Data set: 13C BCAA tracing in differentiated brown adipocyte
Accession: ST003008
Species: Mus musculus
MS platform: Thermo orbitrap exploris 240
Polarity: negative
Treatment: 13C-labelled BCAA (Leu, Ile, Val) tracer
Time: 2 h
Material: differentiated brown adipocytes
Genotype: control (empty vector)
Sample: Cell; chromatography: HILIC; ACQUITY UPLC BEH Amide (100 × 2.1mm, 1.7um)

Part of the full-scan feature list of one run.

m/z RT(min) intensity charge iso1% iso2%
308.8554 7.62 1.0e5 - - -
311.8563 7.62 8.7e4 - - -
336.0510 7.62 8.6e4 - - -
282.9484 7.62 7.3e4 - - -
177.0225 7.62 7.1e4 - - -
444.0231 7.63 5.2e5 1 10 -
661.0913 7.63 2.9e5 - - -
429.0580 7.63 2.3e5 - - -
238.8915 7.63 1.5e5 - - -
281.0583 7.63 1.3e5 - - -
178.9632 7.63 1.0e5 - - -
563.9725 7.63 9.3e4 - - -
202.0719 7.63 9.0e4 - - -
527.0258 7.63 7.7e4 - - -
314.8770 7.64 7.5e5 - - -
336.8590 7.64 4.7e5 - - -
110.9853 7.64 3.7e5 - - -
97.9595 7.64 2.2e5 - - -
202.0850 7.64 1.8e5 - - -
218.9052 7.64 1.6e5 - - -
232.8834 7.64 1.5e5 - - -
541.9909 7.64 1.3e5 - - -
456.8080 7.64 1.0e5 - - -
252.9149 7.66 8.0e5 - - -
302.5337 7.66 6.9e5 2 25 -
196.8854 7.66 3.3e5 - - -
98.9643 7.66 2.6e5 - - -
202.0834 7.66 2.2e5 - - -
202.0728 7.66 1.9e5 - - -
175.9370 7.66 1.8e5 - - -
300.0398 7.66 1.4e5 - - -
176.9333 7.66 1.1e5 - - -
254.9114 7.66 9.3e4 - - -
203.0741 7.66 9.1e4 - - -
253.9147 7.66 7.4e4 - - -
330.8924 7.66 7.3e4 - - -
251.9586 7.67 6.7e5 - - -
252.9426 7.67 4.1e5 - - -
145.0417 7.67 3.5e5 - - -
726.0242 7.67 3.5e5 1 22 -
328.9407 7.67 3.5e5 - - -
628.0566 7.67 3.4e5 - - -
143.0350 7.67 2.6e5 - - -
279.9535 7.67 1.9e5 - - -
290.9560 7.67 1.7e5 - - -
202.0739 7.67 1.4e5 - - -
127.0312 7.67 1.0e5 - - -
101.0518 7.67 1.0e5 - - -
402.0280 7.67 9.8e4 - - -
125.0245 7.67 9.3e4 - - -
311.9254 7.67 9.0e4 - - -
99.0451 7.67 8.3e4 - - -
270.9318 7.69 7.4e5 - - -
261.0018 7.69 6.3e5 - - -
305.0281 7.69 5.0e5 - - -
352.0451 7.69 4.9e5 - - -
303.0124 7.69 2.7e5 - - -
153.9911 7.69 2.5e5 - - -
496.0740 7.69 1.6e5 - - -
348.9086 7.69 1.4e5 - - -
390.9908 7.69 1.3e5 - - -
306.9627 7.69 1.2e5 - - -
271.9318 7.69 9.0e4 - - -
518.0694 7.69 8.2e4 - - -
324.9733 7.69 7.7e4 - - -
313.0139 7.69 7.7e4 - - -
168.9908 7.70 9.1e5 1 3 -
338.9883 7.70 5.6e5 - - -
248.9838 7.70 5.0e5 - - -
400.9709 7.70 4.8e5 - - -
246.9681 7.70 3.4e5 - - -
402.9865 7.70 2.8e5 - - -
834.1161 7.70 2.7e5 - - -
326.0050 7.70 2.6e5 - - -
253.0095 7.70 2.3e5 - - -
760.0689 7.70 2.1e5 1 25 -
258.9861 7.70 1.9e5 - - -
323.9893 7.70 1.7e5 - - -
304.0441 7.70 1.5e5 - - -
398.9554 7.70 1.4e5 - - -
212.9626 7.70 1.1e5 - - -
353.0292 7.70 9.2e4 - - -
619.0698 7.70 6.9e4 - - -
540.0536 7.72 7.7e5 1 14 -
226.9963 7.72 6.7e5 - - -
535.0373 7.72 5.1e5 - - -
744.1054 7.72 4.7e5 1 28 -
337.0350 7.72 2.9e5 - - -
326.9613 7.72 1.6e5 - - -
324.9456 7.72 1.3e5 - - -
684.0842 7.72 1.2e5 - - -
424.0487 7.72 1.0e5 - - -
326.9890 7.72 1.0e5 - - -
856.0983 7.72 1.0e5 - - -
232.9525 7.72 7.9e4 - - -
228.9575 7.72 7.4e4 - - -
234.0021 7.72 7.3e4 - - -
377.0656 7.73 3.7e5 1 13 -
310.9940 7.73 2.8e5 - - -
308.9784 7.73 2.1e5 - - -
